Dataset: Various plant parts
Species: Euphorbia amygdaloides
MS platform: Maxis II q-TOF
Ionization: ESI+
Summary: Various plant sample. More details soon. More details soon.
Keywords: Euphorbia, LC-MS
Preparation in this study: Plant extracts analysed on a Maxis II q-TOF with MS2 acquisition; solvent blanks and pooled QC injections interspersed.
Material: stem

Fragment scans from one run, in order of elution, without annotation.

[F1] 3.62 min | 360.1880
105.034:10 163.077:100 164.080:14

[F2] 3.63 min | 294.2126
91.055:3 105.071:4 143.089:2 159.118:3 161.098:100 162.101:8 171.119:4 175.114:3 177.097:3 181.050:3 201.131:3 203.109:45 204.113:4 221.118:21 235.170:2 237.113:10 238.142:6 277.179:20

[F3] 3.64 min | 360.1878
105.033:10 163.077:100 164.080:12

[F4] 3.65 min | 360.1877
105.034:11 163.077:100 164.080:11

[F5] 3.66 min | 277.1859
91.054:5 105.073:7 117.069:4 149.025:15 159.083:7 159.117:6 161.095:14 177.089:7 179.104:4 191.085:5 201.131:8 203.109:10 205.098:4 221.119:37 233.134:40 235.169:38 236.179:4 277.182:100

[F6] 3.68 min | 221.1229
161.098:100 162.100:10 175.112:12 203.106:6 221.120:13

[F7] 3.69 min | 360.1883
105.034:14 163.077:100 164.079:11

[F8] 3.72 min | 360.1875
105.033:11 163.077:100 164.081:11

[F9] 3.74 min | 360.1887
105.033:10 163.077:100 164.081:11

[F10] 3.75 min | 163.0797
84.961:3 98.991:3 99.966:3 104.938:2 105.035:40 106.038:6 119.073:3 122.114:3 135.046:3 139.005:2 144.993:5 150.985:1 159.028:3 163.078:100

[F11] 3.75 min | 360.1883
105.034:12 163.077:100 164.080:10

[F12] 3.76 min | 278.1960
91.054:9 105.070:14 117.070:39 149.023:74 155.088:9 161.099:11 178.079:6 183.119:13 191.087:17 205.101:8 218.108:5 221.118:20 222.126:13 233.134:100 234.138:13 235.168:14 236.173:8 259.165:8

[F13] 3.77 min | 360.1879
105.034:15 163.077:100 164.081:14

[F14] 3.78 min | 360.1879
105.034:11 163.077:100 164.081:11

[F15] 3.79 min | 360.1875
105.034:11 163.077:100 164.080:11

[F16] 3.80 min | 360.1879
105.034:11 163.077:100 164.081:12

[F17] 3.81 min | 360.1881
105.034:11 163.078:100 164.080:12

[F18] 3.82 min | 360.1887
105.034:13 163.077:100 164.081:10

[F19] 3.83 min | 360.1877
105.033:12 163.077:100 164.080:13

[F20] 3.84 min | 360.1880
105.033:13 163.077:100 164.080:11

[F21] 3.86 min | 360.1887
105.034:10 163.077:100 164.080:10

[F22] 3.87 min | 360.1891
105.033:12 163.077:100 164.080:10

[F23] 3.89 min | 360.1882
105.034:13 163.077:100 164.081:11

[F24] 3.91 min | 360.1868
105.034:11 163.077:100 164.081:15

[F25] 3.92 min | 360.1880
105.034:11 163.077:100 164.081:12

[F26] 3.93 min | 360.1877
105.033:12 163.077:100 164.081:14

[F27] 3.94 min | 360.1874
105.034:10 163.077:100 164.080:11

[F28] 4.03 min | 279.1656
105.072:5 117.071:4 149.024:100 150.027:9 167.031:5 223.098:2 233.134:9 234.137:2

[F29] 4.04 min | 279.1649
105.073:4 117.068:4 149.024:100 150.028:9 155.082:2 167.033:3 191.087:3 205.085:2 233.136:11 234.137:3

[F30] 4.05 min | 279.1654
91.053:4 149.025:100 150.028:10 167.033:3 205.086:3 233.136:16

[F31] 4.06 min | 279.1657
105.068:3 117.070:4 149.025:100 150.029:10 191.089:2 205.089:4 233.134:14

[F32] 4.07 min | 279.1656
91.054:3 105.072:4 117.069:4 149.024:100 150.027:9 167.035:7 191.086:3 205.097:5 233.135:11

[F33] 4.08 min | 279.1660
91.054:4 105.068:3 117.070:4 149.025:100 150.027:8 167.038:2 191.087:4 205.093:4 233.134:10

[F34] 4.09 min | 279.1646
105.071:2 149.024:100 150.029:6 167.036:5 233.134:12 234.138:3

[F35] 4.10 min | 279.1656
91.054:4 105.071:2 117.072:4 149.025:100 150.027:9 167.035:7 205.088:4 233.135:11 234.135:2 279.163:2

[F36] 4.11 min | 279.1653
91.053:3 105.071:3 117.069:5 149.025:100 150.029:9 167.034:3 191.089:2 205.085:2 205.102:3 233.135:14 234.137:3

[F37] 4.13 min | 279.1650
91.055:2 105.071:3 117.071:2 149.025:100 150.028:8 167.035:4 205.092:2 233.134:9

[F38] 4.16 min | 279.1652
105.071:3 117.071:3 149.025:100 150.028:12 167.038:4 205.091:4 233.134:8

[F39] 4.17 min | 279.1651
105.071:3 117.070:4 149.025:100 150.028:11 167.036:2 191.084:2 205.090:3 233.134:8

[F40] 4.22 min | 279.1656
91.054:3 105.069:3 117.069:2 149.025:100 150.029:12 167.036:3 191.087:2 205.089:3 233.134:8 234.137:2

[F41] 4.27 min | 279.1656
149.025:100 150.029:10 167.038:3 205.089:4 233.134:5

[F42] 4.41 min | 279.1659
91.053:3 105.069:3 149.025:100 150.028:10 205.088:4 233.134:6 234.139:3

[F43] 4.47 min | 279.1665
84.085:2 91.053:4 105.070:2 117.071:2 149.024:100 150.028:8 155.090:4 167.034:4 205.089:2 233.134:14 234.146:2

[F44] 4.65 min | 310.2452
107.049:32 108.053:3 149.061:34 150.064:3 181.088:100 182.091:12 237.150:23 238.151:2 293.173:2

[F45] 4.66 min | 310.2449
107.049:29 108.052:2 149.061:42 181.087:100 182.091:13 237.149:23 238.153:3

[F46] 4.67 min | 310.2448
107.049:23 149.061:44 150.062:4 181.087:100 182.092:12 237.150:24 238.152:3

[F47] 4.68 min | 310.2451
107.049:29 149.061:41 150.066:4 181.087:100 182.090:12 237.150:21 238.152:3

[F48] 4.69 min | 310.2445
107.049:26 149.061:37 150.063:3 181.087:100 182.090:10 237.149:22 238.155:3 310.242:2

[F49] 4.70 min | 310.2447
107.049:27 149.062:39 150.065:4 181.088:100 182.092:10 237.150:20 238.156:4

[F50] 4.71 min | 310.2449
107.050:25 149.061:36 150.066:4 181.088:100 182.090:10 237.151:25 310.243:2

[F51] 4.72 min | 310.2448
107.049:30 108.055:3 149.061:36 150.065:4 181.088:100 182.092:13 237.152:21 238.155:3

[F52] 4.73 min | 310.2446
107.049:24 108.053:2 149.061:42 150.064:4 181.088:100 182.090:11 237.150:22 238.152:4

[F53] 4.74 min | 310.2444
107.049:26 149.061:41 150.064:3 181.087:100 182.091:13 237.150:24 238.151:3

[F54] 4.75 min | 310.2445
107.049:22 149.061:34 150.065:4 181.087:100 182.091:11 237.150:19 238.151:3

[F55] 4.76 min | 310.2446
107.049:29 108.053:2 149.061:39 150.064:3 181.088:100 182.092:15 237.150:23 238.152:3

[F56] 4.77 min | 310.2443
107.049:24 149.061:37 150.064:3 181.087:100 182.091:10 237.150:22 238.153:4

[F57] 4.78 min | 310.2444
107.049:26 149.060:38 150.064:4 181.088:100 182.091:13 237.151:23 238.153:3

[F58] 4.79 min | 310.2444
107.050:30 149.061:36 150.065:4 181.088:100 182.089:9 237.150:20 238.153:5

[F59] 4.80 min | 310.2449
107.050:25 108.053:3 149.062:41 150.066:3 181.088:100 182.091:12 237.151:21 238.155:3

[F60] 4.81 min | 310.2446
107.050:29 149.061:37 150.065:4 181.088:100 182.091:12 237.151:19 238.153:3

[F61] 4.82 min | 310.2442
107.049:23 149.061:39 150.065:3 181.088:100 182.091:13 237.151:22 238.154:3

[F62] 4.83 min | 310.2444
107.049:22 149.061:39 150.064:3 181.087:100 182.091:11 237.150:21 238.156:2

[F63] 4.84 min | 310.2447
107.049:27 149.061:41 150.064:3 181.088:100 182.090:12 237.149:20 238.152:3

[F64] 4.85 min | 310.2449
107.049:23 149.061:41 150.064:5 181.088:100 182.091:10 237.150:19

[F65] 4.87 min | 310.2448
107.050:26 149.062:39 150.065:3 181.088:100 182.092:9 237.150:20 238.153:3

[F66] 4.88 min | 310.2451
107.049:28 108.052:2 149.061:39 150.064:4 181.088:100 182.091:12 237.151:23 238.153:4

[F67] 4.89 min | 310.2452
107.049:27 149.061:44 150.064:5 181.088:100 182.090:14 237.150:26 238.153:4

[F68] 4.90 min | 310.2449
107.049:26 108.052:2 149.061:41 150.064:5 181.088:100 182.091:9 237.150:23 238.154:4

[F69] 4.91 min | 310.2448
107.050:26 149.061:42 150.065:5 181.088:100 182.091:11 237.150:19 238.153:3

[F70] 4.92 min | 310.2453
107.050:29 149.061:41 150.063:4 181.088:100 182.091:12 237.151:23 238.156:3

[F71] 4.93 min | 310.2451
107.049:31 149.061:43 150.064:5 181.088:100 182.091:12 237.151:20 238.155:3

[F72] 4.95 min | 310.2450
107.049:28 108.052:2 149.061:42 150.064:4 181.088:100 182.090:12 237.150:18 238.156:2

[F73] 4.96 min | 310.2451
107.049:32 108.053:2 149.061:46 150.064:4 181.087:100 182.091:14 237.149:21 238.155:3

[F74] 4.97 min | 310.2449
107.049:29 108.053:3 149.061:46 150.064:3 181.088:100 182.091:12 237.150:17 238.154:2
